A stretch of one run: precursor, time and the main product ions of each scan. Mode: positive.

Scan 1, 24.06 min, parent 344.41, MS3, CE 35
[335.5336:999]
[336.2913:80]
[326.5317:65]

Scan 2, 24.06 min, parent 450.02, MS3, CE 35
[384.3182:999]
[335.6576:902]
[440.8199:849]
[411.2193:837]
[441.4505:695]
[393.4019:633]
[428.1833:592]
[376.0622:391]
[339.4037:387]
[211.2446:347]
[394.3195:299]
[432.4492:269]
[344.3078:264]
[412.3446:242]
[340.2648:210]
[321.5355:203]
[406.3150:170]
[175.0253:150]
[326.9613:143]
[294.0366:128]
[428.7998:99]
[370.3427:96]
[357.3033:95]
[429.5330:91]
[377.0997:91]
[311.1727:87]
[362.3440:81]
[323.3319:81]
[367.2733:70]
[395.3470:69]
[318.7641:67]
[212.0998:62]
[336.4509:57]
[238.3237:57]
[436.4109:48]
[425.9383:47]

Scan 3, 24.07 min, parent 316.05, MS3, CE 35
[298.1944:999]
[288.3091:699]
[247.7948:438]
[215.0232:342]
[257.2862:252]
[223.9308:209]
[231.1782:163]
[307.6588:91]
[299.1252:82]

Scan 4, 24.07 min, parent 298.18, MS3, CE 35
[185.0175:999]
[280.6770:105]
[281.3965:95]
[269.6074:50]

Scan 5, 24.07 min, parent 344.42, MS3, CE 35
[335.5678:999]
[336.3661:80]
[326.6004:51]

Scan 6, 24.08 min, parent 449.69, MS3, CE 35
[441.0587:999]
[411.4610:591]
[384.2493:520]
[393.4552:514]
[339.1872:277]
[440.2213:240]
[429.5768:229]
[340.2135:173]
[368.1866:152]
[175.1660:142]
[377.1503:136]
[335.8573:126]
[344.3491:114]
[432.4944:103]
[211.1876:98]
[215.0548:95]
[314.2192:86]
[327.3762:83]
[335.1804:67]
[428.2613:66]
[431.3320:65]
[320.1660:62]
[412.2827:61]
[318.3639:56]
[311.0804:52]
[419.4164:52]
[441.8732:51]
[212.1685:45]
[294.3173:43]
[392.4531:43]
[254.1980:42]
[341.2762:32]
[394.6801:30]
[385.2328:30]
[406.6598:30]
[375.9103:29]

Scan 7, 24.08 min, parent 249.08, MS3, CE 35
[120.0020:999]
[130.0381:108]
[221.1311:36]
[232.1332:21]

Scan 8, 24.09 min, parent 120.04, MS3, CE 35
[102.8730:999]
[78.7286:695]
[102.0595:504]
[74.2323:428]
[68.0252:276]

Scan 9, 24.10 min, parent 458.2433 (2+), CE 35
[344.3863:999]
[449.6795:357]
[335.5454:253]
[401.9312:157]
[428.4434:77]
[440.5244:59]
[741.4600:50]
[450.3896:48]
[411.2764:45]
[340.1682:41]
[392.8362:40]
[393.5031:36]
[542.4594:35]
[248.1236:31]
[441.4344:30]
[357.1953:29]
[336.3448:28]
[378.9513:27]
[559.3820:23]
[280.3583:21]

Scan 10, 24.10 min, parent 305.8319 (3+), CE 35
[401.9184:999]
[344.3930:64]
[393.0661:39]

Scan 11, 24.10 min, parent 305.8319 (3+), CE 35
[401.9517:999]
[402.8174:82]
[344.1931:43]
[299.9870:30]
[393.1228:29]
[344.9364:26]

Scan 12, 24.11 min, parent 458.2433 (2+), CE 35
[344.4185:999]
[449.6979:301]
[335.6012:216]
[401.9245:149]
[450.5476:85]
[345.3721:64]
[411.4048:61]
[428.4093:60]
[440.5102:55]
[336.4869:51]
[542.3522:46]
[559.4086:40]
[392.9406:39]
[441.4338:32]
[248.0582:32]
[741.5635:31]
[340.1900:29]
[357.1321:25]
[378.9399:22]

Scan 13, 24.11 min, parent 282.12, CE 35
[136.0312:999]

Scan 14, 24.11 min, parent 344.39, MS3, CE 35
[335.5298:999]
[336.3639:97]
[326.6345:27]
[214.5338:21]

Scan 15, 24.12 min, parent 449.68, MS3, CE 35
[441.0399:999]
[393.4296:569]
[384.6156:360]
[411.3436:344]
[428.4488:255]
[335.8794:242]
[375.9057:239]
[340.2316:227]
[344.3748:216]
[339.1642:191]
[429.5136:166]
[441.9456:163]
[383.7028:152]
[385.4065:105]
[423.7240:79]
[334.8819:68]
[435.5995:65]
[377.1563:58]
[229.1015:55]
[368.5288:51]
[394.4283:50]
[228.0783:49]
[272.0899:46]
[412.4519:43]
[280.2829:42]
[211.1460:41]
[341.1426:39]
[362.4425:37]
[403.6674:36]
[410.3828:34]
[214.8535:33]
[333.3280:28]
[392.3388:27]
[312.1716:25]
[254.5111:25]
[297.3028:25]

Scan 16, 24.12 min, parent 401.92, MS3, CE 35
[344.3677:999]
[393.3623:339]
[335.5766:267]
[244.0960:32]
[280.2775:29]
[379.4010:27]
[336.2665:25]

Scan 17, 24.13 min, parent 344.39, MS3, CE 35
[335.5814:999]
[336.3768:77]
[327.2496:58]
[157.1729:25]
[260.0801:23]

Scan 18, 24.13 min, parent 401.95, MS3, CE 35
[344.3761:999]
[393.2458:287]
[335.5798:267]
[393.8621:64]
[336.3091:52]
[345.3949:29]
[280.2107:23]
[244.0397:21]

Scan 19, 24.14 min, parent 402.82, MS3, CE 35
[344.8084:999]
[394.0065:299]
[335.9836:240]
[393.3378:56]
[379.8577:38]
[280.8916:30]
[243.9972:20]

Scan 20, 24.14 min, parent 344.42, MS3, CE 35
[335.5582:999]
[336.3360:125]
[326.5919:43]
[260.1054:20]

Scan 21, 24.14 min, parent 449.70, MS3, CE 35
[441.5167:999]
[393.5959:924]
[384.1186:702]
[440.7881:594]
[435.5216:540]
[335.7034:502]
[411.4876:494]
[428.2706:307]
[339.1703:264]
[429.3753:194]
[211.0389:183]
[320.2395:181]
[410.6348:172]
[336.3066:171]
[362.4656:166]
[377.4244:162]
[214.9435:141]
[375.1865:134]
[344.2198:120]
[327.3195:115]
[175.1995:111]
[344.9379:92]
[229.0382:90]
[340.2744:90]
[392.5050:87]
[227.9465:85]
[366.9100:82]
[326.6270:78]
[432.2932:78]
[412.2274:74]
[314.1572:65]
[414.5819:65]
[176.0516:63]
[369.4524:57]
[368.2570:54]
[395.1463:44]

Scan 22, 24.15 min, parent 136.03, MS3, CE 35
[135.9319:999]

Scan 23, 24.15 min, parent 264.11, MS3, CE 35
[236.2486:999]
[218.9429:845]

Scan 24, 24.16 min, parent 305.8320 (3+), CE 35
[401.9332:999]
[344.2586:41]
[393.0050:36]

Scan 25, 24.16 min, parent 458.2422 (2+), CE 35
[344.3687:999]
[449.6451:315]
[335.5110:219]
[401.7657:125]
[440.3765:77]
[393.0584:60]
[450.4692:53]
[428.5330:52]
[248.0811:51]
[741.5147:48]
[542.3846:48]
[402.4222:39]
[559.4584:34]
[441.3600:32]
[340.0836:31]
[357.2368:30]
[336.3262:29]
[312.2488:29]
[411.4132:27]
[378.7957:23]
[759.6125:22]

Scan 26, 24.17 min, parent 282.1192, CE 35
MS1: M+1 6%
[135.9329:999]

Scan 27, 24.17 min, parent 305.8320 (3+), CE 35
[401.9716:999]
[344.4211:65]
[402.8510:56]
[300.0005:29]
[393.0500:29]

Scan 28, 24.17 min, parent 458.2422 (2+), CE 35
[344.4460:999]
[449.6559:339]
[335.5613:222]
[401.9670:134]
[440.4122:90]
[248.1708:80]
[428.3841:73]
[345.4114:72]
[450.4618:67]
[441.4478:57]
[392.9842:53]
[312.2631:50]
[741.5406:47]
[542.3657:46]
[411.3808:39]
[357.1974:39]
[559.4711:36]
[336.2917:36]
[340.1998:26]
[379.4230:24]
[175.0448:21]
[742.4528:21]

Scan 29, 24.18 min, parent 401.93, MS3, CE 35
[344.3986:999]
[393.3981:349]
[335.5782:260]
[336.4049:29]
[243.9889:26]
[379.2202:25]

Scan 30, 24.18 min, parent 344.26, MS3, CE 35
[335.5021:999]
[336.3960:119]
[214.8395:44]
[280.3251:24]

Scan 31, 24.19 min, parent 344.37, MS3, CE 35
[335.5574:999]
[336.3549:106]
[326.5796:33]

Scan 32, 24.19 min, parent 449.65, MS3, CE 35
[393.3918:999]
[384.2480:891]
[411.3609:803]
[440.7487:692]
[428.3666:630]
[441.4448:613]
[335.7407:581]
[394.0554:378]
[339.2938:319]
[211.1951:318]
[392.6155:309]
[344.3241:292]
[368.4070:284]
[412.3398:275]
[404.7990:239]
[175.0723:196]
[340.1454:187]
[333.6161:183]
[432.6922:182]
[363.0365:163]
[375.2394:162]
[228.0683:159]
[377.4721:158]
[375.9441:156]
[280.2333:107]
[407.2951:98]
[326.5694:93]
[371.9118:87]
[332.3741:70]
[314.7871:68]
[418.8755:66]
[357.2486:64]
[410.4262:63]
[402.0524:58]
[229.1750:57]
[323.0447:55]

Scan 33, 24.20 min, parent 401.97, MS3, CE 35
[344.3801:999]
[335.5216:257]
[393.2489:246]
[393.9929:92]
[336.2411:42]
[379.4493:35]
[345.3293:25]
[280.5000:23]

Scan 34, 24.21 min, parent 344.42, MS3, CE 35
[335.5206:999]
[336.2799:204]
[306.2827:29]

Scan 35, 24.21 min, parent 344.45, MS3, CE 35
[335.5356:999]
[336.3903:140]
[326.7951:75]

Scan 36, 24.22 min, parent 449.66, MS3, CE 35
[441.0858:999]
[411.3382:784]
[335.7156:434]
[393.5783:418]
[384.4880:394]
[339.2632:286]
[441.7044:180]
[426.9646:164]
[383.6387:156]
[412.3073:145]
[311.8659:122]
[432.9050:119]
[344.1921:112]
[212.2899:110]
[429.0296:106]
[211.0423:99]
[216.0219:98]
[375.8125:97]
[228.1562:92]
[175.4305:87]
[321.9768:87]
[340.2318:85]
[350.1426:75]
[394.3878:73]
[169.0759:73]
[326.5746:57]
[321.1428:54]
[419.0111:41]
[403.3038:39]
[429.7113:35]
[424.2369:35]
[386.6713:34]
[369.4747:31]
[341.5362:29]
[410.2151:29]
[329.3979:27]

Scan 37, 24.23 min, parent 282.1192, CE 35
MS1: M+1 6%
[135.9439:999]

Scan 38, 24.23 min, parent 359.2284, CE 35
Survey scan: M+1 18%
[147.0506:999]
[130.0190:216]
[245.0684:165]
[227.0295:74]
[212.9986:66]
[242.2514:66]
[341.1832:65]
[211.0443:52]
[129.1400:51]
[342.1478:43]
[246.1517:41]
[231.1713:38]
[197.1304:28]
[350.8943:22]

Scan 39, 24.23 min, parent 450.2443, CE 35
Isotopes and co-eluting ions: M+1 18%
[433.3019:999]
[285.1633:424]
[303.2347:373]
[432.2788:167]
[157.0507:131]
[286.2794:109]
[414.3449:91]
[268.1551:83]
[431.3076:69]
[276.1750:68]
[240.1118:66]
[317.0742:60]
[416.2773:50]
[391.1672:39]
[226.1758:39]
[277.2366:39]
[235.1741:35]
[318.1111:33]
[253.2004:33]
[213.0713:29]
[294.2419:29]
[316.2495:28]
[374.2357:28]
[415.2343:28]
[413.0573:28]
[396.1146:23]
[366.2917:23]
[257.2968:22]
[434.2833:21]

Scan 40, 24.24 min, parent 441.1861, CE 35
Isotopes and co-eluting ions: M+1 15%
[276.0710:999]
[244.1672:544]
[422.3432:239]
[423.3080:114]
[284.1986:51]
[245.1161:48]
[341.2544:46]
[381.3250:45]
[356.8179:41]
[380.3279:39]
[185.9447:33]
[146.9620:27]
[227.0941:24]
[166.1609:24]
[168.1184:23]
[348.9799:23]
[377.4410:22]
[308.8214:20]

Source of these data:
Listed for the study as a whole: food metagenome, blank sample
MS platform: LTQ-FT (Thermo Fisher Scientific)
Sample: food: Natto; organism: food metagenome
Title: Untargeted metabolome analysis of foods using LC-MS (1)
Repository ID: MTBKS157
